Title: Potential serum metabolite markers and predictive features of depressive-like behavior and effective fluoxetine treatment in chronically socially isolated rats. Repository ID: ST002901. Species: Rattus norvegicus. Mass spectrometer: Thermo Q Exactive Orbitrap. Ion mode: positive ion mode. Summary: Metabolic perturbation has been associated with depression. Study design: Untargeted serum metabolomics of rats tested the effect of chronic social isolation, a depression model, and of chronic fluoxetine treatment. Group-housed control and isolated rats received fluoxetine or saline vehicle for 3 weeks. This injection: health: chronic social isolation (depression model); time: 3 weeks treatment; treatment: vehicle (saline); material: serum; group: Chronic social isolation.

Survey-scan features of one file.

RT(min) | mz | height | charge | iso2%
15.33 | 216.1452 | 1.9e5 | - | -
15.33 | 285.1187 | 1.4e5 | - | -
15.33 | 239.1384 | 1.2e5 | - | -
15.33 | 167.0482 | 1.1e5 | - | -
15.33 | 232.1027 | 1.1e5 | - | -
15.33 | 94.0450 | 9.9e4 | - | -
15.33 | 83.0662 | 9.3e4 | - | -
15.33 | 245.0375 | 8.8e4 | - | -
15.33 | 108.5762 | 8.7e4 | - | -
15.33 | 110.0081 | 8.2e4 | - | -
15.33 | 206.0771 | 6.7e4 | - | -
15.33 | 141.0506 | 5.2e4 | - | -
15.33 | 100.0721 | 2.9e4 | - | -
15.33 | 222.0219 | 2.0e4 | - | -
15.39 | 144.9819 | 9.9e5 | - | -
15.39 | 130.1589 | 5.4e5 | - | -
15.39 | 203.1387 | 3.5e5 | - | -
15.39 | 70.0651 | 1.8e5 | - | -
15.39 | 166.0512 | 7.1e4 | - | -
15.39 | 188.1274 | 3.1e4 | - | -
15.39 | 100.0789 | 2.3e4 | - | -
15.44 | 189.1344 | 1.1e6 | - | -
15.44 | 168.0765 | 1.7e5 | - | -
15.44 | 83.0687 | 7.6e4 | - | -
15.44 | 244.1286 | 5.9e4 | - | -
15.44 | 124.0238 | 3.3e4 | - | -
15.50 | 165.0507 | 6.5e5 | 1 | -
15.50 | 141.1132 | 3.6e5 | - | -
15.50 | 152.0358 | 2.5e5 | - | -
15.50 | 259.1395 | 1.7e5 | - | -
15.50 | 260.1963 | 5.9e4 | - | -
15.50 | 170.0408 | 4.6e4 | - | -
15.50 | 232.1650 | 4.0e4 | - | -
15.50 | 300.2012 | 2.6e4 | - | -
15.50 | 128.1432 | 1.7e4 | - | -
15.55 | 114.0661 | 6.2e5 | - | -
15.55 | 288.2023 | 5.6e5 | - | -
15.55 | 202.1546 | 5.7e4 | - | -
15.55 | 250.1772 | 5.3e4 | - | -
15.55 | 189.0730 | 5.2e4 | - | -
15.55 | 169.0455 | 4.6e4 | - | -
15.55 | 114.5582 | 3.5e4 | - | -
15.55 | 139.0976 | 2.4e4 | - | -
15.55 | 201.9906 | 2.3e4 | - | -
15.55 | 413.2651 | 2.2e4 | - | -
15.55 | 248.9827 | 2.2e4 | - | -
15.55 | 145.0969 | 2.1e4 | - | -
15.55 | 121.0646 | 1.7e4 | - | -
15.61 | 175.1439 | 5.7e4 | - | -
15.61 | 198.1234 | 3.5e4 | - | -
15.61 | 134.0632 | 2.3e4 | - | -
15.61 | 168.0158 | 1.6e4 | - | -
15.66 | 246.1443 | 2.0e5 | - | -
15.66 | 146.1650 | 8.2e4 | - | -
15.72 | 304.1608 | 3.8e5 | - | -
15.72 | 286.1754 | 1.9e5 | 1 | -
15.72 | 210.1208 | 1.9e5 | - | -
15.72 | 83.0521 | 8.2e4 | - | -
15.72 | 83.0402 | 4.5e4 | - | -
15.72 | 388.3411 | 2.6e4 | - | -
15.72 | 368.4241 | 2.2e4 | - | -
15.72 | 277.2002 | 1.8e4 | - | -
15.77 | 90.0548 | 1.3e6 | - | -
15.77 | 88.0755 | 1.1e6 | - | -
15.77 | 144.9819 | 9.0e5 | - | -
15.77 | 84.0806 | 8.0e5 | - | -
15.77 | 61.0398 | 7.4e5 | - | -
15.77 | 130.1588 | 7.1e5 | - | -
15.77 | 141.1132 | 3.7e5 | - | -
15.77 | 88.0392 | 3.3e5 | - | -
15.77 | 104.0704 | 2.7e5 | - | -
15.77 | 170.1284 | 1.3e5 | - | -
15.77 | 164.9203 | 1.2e5 | - | -
15.77 | 228.1953 | 9.0e4 | - | -
15.77 | 110.0599 | 8.5e4 | - | -
15.77 | 171.1125 | 6.5e4 | - | -
15.77 | 208.0601 | 6.5e4 | - | -
15.77 | 153.1019 | 5.6e4 | - | -
15.77 | 238.1113 | 5.1e4 | - | -
15.77 | 126.0660 | 5.0e4 | - | -
15.77 | 181.0589 | 4.8e4 | - | -
15.77 | 254.0936 | 4.4e4 | - | -
15.77 | 160.0755 | 3.3e4 | - | -
15.77 | 294.2268 | 3.3e4 | - | -
15.77 | 123.0806 | 3.3e4 | - | -
15.77 | 150.0549 | 3.1e4 | - | -
15.77 | 238.0887 | 2.8e4 | - | -
15.77 | 165.0100 | 2.4e4 | - | -
15.77 | 249.1049 | 2.1e4 | - | -
15.77 | 189.0462 | 2.0e4 | - | -
15.77 | 276.1951 | 1.9e4 | - | -
15.77 | 191.1539 | 1.7e4 | - | -
15.83 | 203.1387 | 1.1e6 | 1 | -
15.83 | 114.0661 | 6.8e5 | - | -
15.83 | 70.0651 | 2.0e5 | - | -
15.83 | 142.9383 | 7.9e4 | - | -
15.83 | 171.0762 | 7.5e4 | - | -
15.83 | 205.1543 | 7.0e4 | - | -
15.83 | 183.9648 | 6.6e4 | - | -
15.83 | 170.0991 | 6.0e4 | - | -
15.83 | 157.0605 | 5.7e4 | - | -
15.83 | 88.0505 | 4.8e4 | - | -
15.83 | 140.1068 | 4.0e4 | - | -
15.83 | 272.1599 | 3.3e4 | - | -
15.83 | 168.0652 | 2.8e4 | - | -
15.83 | 222.1484 | 2.3e4 | - | -
15.83 | 83.0748 | 2.2e4 | - | -
15.83 | 213.1594 | 2.0e4 | - | -
15.83 | 83.0761 | 1.9e4 | - | -
15.83 | 133.0857 | 1.6e4 | - | -
15.88 | 74.0600 | 4.6e5 | - | -
15.88 | 109.0759 | 1.6e5 | - | -
15.88 | 171.0898 | 1.4e5 | - | -
15.88 | 205.1180 | 1.2e5 | - | -
15.88 | 126.1024 | 8.0e4 | - | -
15.88 | 273.0401 | 3.7e4 | - | -
15.94 | 276.1547 | 7.0e5 | 1 | -
15.94 | 192.0740 | 4.5e5 | 1 | -
15.94 | 204.1340 | 1.5e5 | - | -
15.94 | 214.0559 | 1.3e5 | - | -
15.94 | 119.1178 | 1.0e5 | - | -
15.94 | 144.1129 | 8.1e4 | - | -
15.94 | 298.1365 | 8.0e4 | - | -
15.94 | 211.1161 | 7.5e4 | - | -
15.94 | 190.1313 | 4.8e4 | - | -
15.94 | 170.0803 | 2.5e4 | - | -
15.94 | 82.0651 | 1.9e4 | - | -
15.99 | 84.0806 | 8.2e5 | - | -
15.99 | 208.1804 | 1.1e5 | - | -
16.05 | 130.1588 | 6.0e5 | - | -
16.05 | 141.1132 | 3.5e5 | - | -
16.05 | 93.0444 | 1.9e5 | - | -
16.05 | 178.0860 | 2.9e4 | - | -
16.05 | 127.0500 | 2.0e4 | - | -
16.10 | 156.0699 | 7.4e5 | - | -
16.10 | 83.0576 | 4.6e5 | - | -
16.10 | 60.0446 | 2.7e5 | - | -
16.10 | 110.0743 | 1.7e5 | - | -
16.10 | 224.0512 | 1.2e5 | - | -
16.10 | 160.0966 | 1.0e5 | - | -
16.10 | 157.0968 | 8.8e4 | - | -
16.10 | 107.0602 | 7.7e4 | - | -
16.10 | 139.0863 | 7.3e4 | - | -
16.10 | 134.0710 | 6.9e4 | - | -
16.10 | 333.1146 | 5.5e4 | - | -
16.10 | 194.0322 | 5.5e4 | - | -
16.10 | 159.1126 | 5.0e4 | - | -
16.10 | 215.1249 | 3.5e4 | - | -
16.10 | 298.1865 | 3.5e4 | - | -
16.10 | 177.0463 | 3.1e4 | - | -
16.10 | 133.0632 | 2.7e4 | - | -
16.10 | 105.0698 | 2.3e4 | - | -
16.10 | 109.0714 | 2.3e4 | - | -
16.16 | 164.0843 | 1.1e6 | - | -
16.16 | 93.0446 | 8.9e5 | - | -
16.16 | 311.1453 | 5.0e5 | 1 | -
16.16 | 187.0695 | 5.0e5 | - | -
16.16 | 111.0551 | 3.6e5 | - | -
16.16 | 164.0905 | 3.6e5 | - | -
16.16 | 111.0681 | 3.4e5 | - | -
16.16 | 117.0756 | 2.9e5 | - | -
16.16 | 82.0519 | 2.5e5 | - | -
16.16 | 333.1270 | 2.2e5 | - | -
16.16 | 112.0867 | 1.9e5 | - | -
16.16 | 320.1565 | 1.6e5 | - | -
16.16 | 117.0819 | 1.5e5 | - | -
16.16 | 138.0660 | 1.4e5 | - | -
16.16 | 256.0007 | 1.4e5 | - | -
16.16 | 365.0646 | 1.2e5 | - | -
16.16 | 342.1385 | 1.1e5 | - | -
16.16 | 139.0499 | 1.1e5 | - | -
16.16 | 167.0916 | 7.6e4 | - | -
16.16 | 141.1020 | 4.5e4 | - | -
16.16 | 120.0946 | 3.8e4 | - | -
16.16 | 148.0966 | 3.5e4 | - | -
16.16 | 279.1542 | 2.9e4 | - | -
16.16 | 270.0165 | 2.8e4 | - | -
16.16 | 121.0393 | 2.6e4 | - | -
16.16 | 238.0671 | 2.2e4 | - | -
16.21 | 156.0894 | 1.1e5 | - | -
16.21 | 218.1494 | 1.1e5 | - | -
16.21 | 83.0404 | 5.9e4 | - | -
16.21 | 355.1089 | 5.5e4 | - | -
16.21 | 136.0867 | 3.6e4 | - | -
16.21 | 116.0800 | 2.0e4 | - | -
16.21 | 228.0071 | 1.9e4 | - | -
16.21 | 152.0817 | 1.8e4 | - | -
16.27 | 90.0548 | 1.1e6 | - | -
16.27 | 200.0402 | 4.8e5 | 1 | -
16.27 | 72.0807 | 2.9e5 | - | -
16.27 | 377.0912 | 8.2e4 | - | -
16.27 | 289.1498 | 7.1e4 | - | -
16.27 | 387.0463 | 6.3e4 | - | -
16.27 | 178.0707 | 2.7e4 | - | -
16.32 | 60.0558 | 3.3e5 | - | -
16.32 | 262.1390 | 4.6e4 | - | -
16.38 | 130.0861 | 1.3e6 | 1 | -
16.38 | 130.0970 | 2.5e5 | - | -
16.38 | 144.1017 | 2.0e5 | - | -
16.38 | 260.1710 | 5.8e4 | - | -
